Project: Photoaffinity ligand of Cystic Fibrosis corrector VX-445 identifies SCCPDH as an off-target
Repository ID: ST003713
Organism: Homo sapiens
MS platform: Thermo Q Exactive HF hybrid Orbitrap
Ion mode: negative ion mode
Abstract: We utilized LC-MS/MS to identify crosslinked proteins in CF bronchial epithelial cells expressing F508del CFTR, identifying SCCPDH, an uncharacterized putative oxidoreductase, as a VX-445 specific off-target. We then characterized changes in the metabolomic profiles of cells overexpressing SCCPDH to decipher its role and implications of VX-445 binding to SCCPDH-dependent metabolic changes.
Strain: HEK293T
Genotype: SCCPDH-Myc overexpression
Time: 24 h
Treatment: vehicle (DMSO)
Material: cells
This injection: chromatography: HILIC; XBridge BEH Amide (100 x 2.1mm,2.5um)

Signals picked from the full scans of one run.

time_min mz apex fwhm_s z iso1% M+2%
1.49 599.321 1.2e5 4 1 30 -
1.49 524.300 6.6e4 4 1 33 -
1.49 115.076 5.3e4 4 - - -
1.49 362.993 3.2e4 4 - - -
1.49 273.098 2.9e4 5 - - -
1.50 159.066 1.9e5 6 1 9 -
1.50 307.112 6.6e4 4 - - -
1.50 115.039 4.7e4 7 - - -
1.50 199.007 4.6e4 4 - - -
1.50 136.862 3.4e4 1 - - -
1.50 346.998 2.4e4 8 - - -
1.50 334.998 5.1e4 6 - - -
1.50 597.306 4.5e4 4 1 35 -
1.50 302.991 2.6e4 8 - - -
1.50 349.013 5.6e4 8 - - -
1.51 363.029 2.6e4 7 - - -
1.51 136.862 3.0e4 1 - - -
1.51 127.000 2.8e4 7 - - -
1.52 173.926 2.8e4 11 - - -
1.53 201.076 7.9e4 12 - - -
1.54 121.029 4.7e4 12 - - -
1.55 136.862 3.3e4 2 - - -
1.55 99.926 2.6e4 18 - - -
1.56 162.838 5.7e4 6 - - -
1.57 160.841 6.3e4 6 - - -
1.57 106.041 1.5e5 1 - - -
1.57 165.019 1.2e5 12 - - -
1.57 143.071 8.3e4 7 - - -
1.58 116.928 1.7e5 24 - - -
1.58 136.862 3.0e4 4 - - -
1.58 101.061 2.9e4 5 - - -
1.58 145.050 2.3e5 6 1 7 -
1.58 145.086 2.8e4 16 - - -
1.60 157.050 3.2e4 5 - - -
1.61 115.920 3.8e4 15 - - -
1.61 100.933 9.5e4 26 - - -
1.63 106.041 2.3e5 1 - - -
1.65 144.923 3.2e4 26 - - -
1.65 241.989 3.0e4 4 - - -
1.66 117.055 1.8e5 4 - - -
1.66 101.024 1.6e5 4 - - -
1.68 273.017 5.5e4 21 - - -
1.68 131.071 2.0e5 8 1 7 -
1.68 830.594 6.2e4 11 1 49 -
1.68 798.610 2.6e4 11 - - -
1.69 245.103 1.6e5 6 1 13 -
1.69 164.035 5.1e4 6 - - -
1.70 804.578 1.5e5 12 1 58 14
1.70 383.015 3.6e4 55 - - -
1.70 742.541 6.3e4 7 1 42 -
1.70 241.010 5.8e4 22 - - -
1.70 337.029 3.5e4 24 - - -
1.70 483.009 3.2e4 28 - - -
1.70 321.018 2.6e4 24 - - -
1.70 301.012 2.6e4 27 - - -
1.71 106.041 1.7e5 1 - - -
1.71 355.020 5.4e4 28 - - -
1.71 368.999 4.0e4 40 - - -
1.71 717.529 2.9e4 6 - - -
1.71 413.005 2.7e4 20 - - -
1.71 185.962 2.8e4 3 - - -
1.71 700.530 3.3e4 6 - - -
1.72 451.039 2.5e4 29 - - -
1.72 716.526 6.3e4 6 - - -
1.72 209.004 4.6e4 21 - - -
1.72 172.097 4.5e4 4 - - -
1.72 71.014 4.2e4 4 - - -
1.72 215.092 3.8e4 5 - - -
1.73 73.029 1.0e5 3 - - -
1.73 243.078 3.1e4 9 - - -
1.73 104.043 2.6e4 5 - - -
1.74 319.002 3.9e4 25 - - -
1.74 790.599 3.4e4 12 - - -
1.74 505.011 2.7e4 37 - - -
1.74 106.040 1.0e5 1 - - -
1.74 219.087 3.8e4 5 - - -
1.75 199.007 5.3e4 5 - - -
1.75 95.025 4.0e4 8 - - -
1.75 262.995 2.7e4 16 - - -
1.75 243.087 2.5e4 7 - - -
1.75 173.045 2.4e4 6 - - -
1.75 145.051 5.5e4 5 - - -
1.75 323.107 4.0e4 4 - - -
1.75 203.092 2.4e4 6 - - -
1.75 187.061 1.5e5 6 - - -
1.75 387.026 4.4e4 21 - - -
1.75 299.016 3.7e4 16 - - -
1.75 231.081 3.3e4 4 - - -
1.76 87.045 4.5e4 4 - - -
1.76 419.032 2.9e4 27 - - -
1.76 503.195 6.8e4 4 - - -
1.76 146.057 6.5e4 6 - - -
1.76 231.087 3.7e4 5 - - -
1.76 125.060 3.7e4 6 - - -
1.76 744.557 3.0e4 6 - - -
1.76 479.034 2.6e4 10 - - -
1.77 83.025 1.7e5 4 - - -
1.77 333.018 4.0e4 32 - - -
1.77 283.067 3.5e4 5 - - -
1.77 171.011 8.9e4 4 - - -
1.77 313.081 6.9e4 7 - - -
1.77 170.987 5.4e4 42 - - -
1.77 162.998 4.0e4 22 - - -
1.77 432.027 3.7e4 4 - - -
1.77 154.992 3.0e4 47 - - -
1.77 273.098 2.8e4 8 - - -
1.77 501.000 2.8e4 15 - - -
1.77 248.095 2.5e4 6 - - -
1.78 553.214 9.3e4 3 1 25 -
1.78 229.072 3.8e4 7 - - -
1.78 232.932 3.4e4 8 - - -
1.78 136.862 3.3e4 6 - - -
1.78 224.995 3.0e4 15 - - -
1.78 331.023 3.0e4 9 - - -
1.78 528.273 2.7e4 4 - - -
1.78 229.134 2.6e4 3 - - -
1.78 477.038 2.5e4 4 - - -
1.78 127.039 2.5e4 5 - - -
1.78 291.099 2.4e5 4 1 11 -
1.78 129.019 8.4e4 8 - - -
1.78 267.075 3.6e4 7 - - -
1.78 487.020 3.3e4 34 - - -
1.78 286.996 3.1e4 26 - - -
1.78 192.066 2.2e5 1 - - -
1.78 490.188 1.7e5 3 - - -
1.78 115.003 7.1e4 8 - - -
1.78 317.007 5.6e4 8 - - -
1.78 405.017 5.4e4 28 - - -
1.78 99.045 3.3e4 5 - - -
1.78 782.640 2.8e4 5 1 56 -
1.78 759.278 2.4e4 3 - - -
1.79 202.087 6.3e4 4 - - -
1.79 345.018 6.2e4 6 - - -
1.79 267.010 4.4e4 8 - - -
1.79 526.166 2.5e4 4 - - -
1.79 202.108 2.2e5 2 - - -
1.79 281.070 9.3e4 6 - - -
1.79 187.941 8.0e4 10 - - -
1.79 506.289 6.1e4 4 - - -
1.79 747.568 5.8e4 6 1 46 -
1.79 84.951 3.6e4 5 - - -
1.79 180.033 3.3e4 5 - - -
1.79 96.960 2.8e4 5 - - -
1.79 343.070 2.4e4 4 - - -
1.80 513.176 8.5e4 4 1 34 -
1.80 146.987 4.2e4 37 - - -
1.80 235.003 3.9e4 7 - - -
1.80 153.981 3.3e4 6 - - -
1.80 124.991 2.9e4 5 - - -
1.80 211.105 2.7e4 4 - - -
1.80 348.993 2.4e4 27 - - -
1.80 82.954 7.6e4 6 - - -
1.80 106.041 5.5e4 2 - - -
1.80 247.100 4.7e4 4 - - -
1.80 433.012 3.8e4 49 - - -
1.80 136.862 3.7e4 2 - - -
1.80 308.089 3.0e4 4 - - -
1.80 204.989 2.6e4 16 - - -
1.81 285.001 5.4e4 8 - - -
1.81 252.994 3.7e4 7 - - -
1.81 298.996 2.5e4 25 - - -
1.81 401.005 3.8e4 30 - - -
1.82 438.167 7.2e4 4 1 28 -
1.82 375.157 3.4e4 6 - - -
1.83 132.867 1.4e5 27 - - -
1.83 134.864 8.2e4 27 - - -
1.83 158.082 4.2e4 6 - - -
1.83 204.981 3.2e4 6 - - -
1.84 74.025 3.1e4 4 - - -
1.85 418.996 2.8e4 61 - - -
1.85 106.040 1.5e5 1 - - -
1.86 160.841 3.6e4 4 - - -
1.87 144.066 5.7e4 4 - - -
1.87 162.838 4.0e4 3 - - -
1.87 342.088 4.1e4 10 - - -
1.88 197.043 2.6e4 4 - - -
1.89 173.045 4.6e4 4 - - -
1.89 187.861 9.4e4 2 - - -
1.89 189.858 5.7e4 2 - - -
1.89 197.808 5.5e4 3 - - -
1.89 141.867 4.0e4 2 - - -
1.90 195.810 4.6e4 2 - - -
1.90 199.805 2.6e4 2 - - -
1.92 201.997 4.5e4 5 - - -
1.92 118.022 1.7e5 2 - - -
1.92 119.023 4.1e4 4 - - -
1.93 134.894 3.7e4 11 - - -
1.93 182.987 2.5e4 25 - - -
1.93 300.926 2.4e4 5 - - -
1.94 178.050 8.0e4 5 - - -
1.94 233.934 5.7e4 5 - - -
1.94 298.930 4.8e4 6 - - -
1.94 103.920 1.3e5 2 - - -
1.94 453.018 2.5e4 50 - - -
1.95 99.009 9.1e4 4 - - -
1.95 195.953 4.3e4 7 - - -
1.95 109.040 3.0e4 7 - - -
1.96 248.922 1.0e5 12 - - -
1.96 236.093 8.5e4 8 1 17 -
1.96 165.019 6.7e4 4 - - -
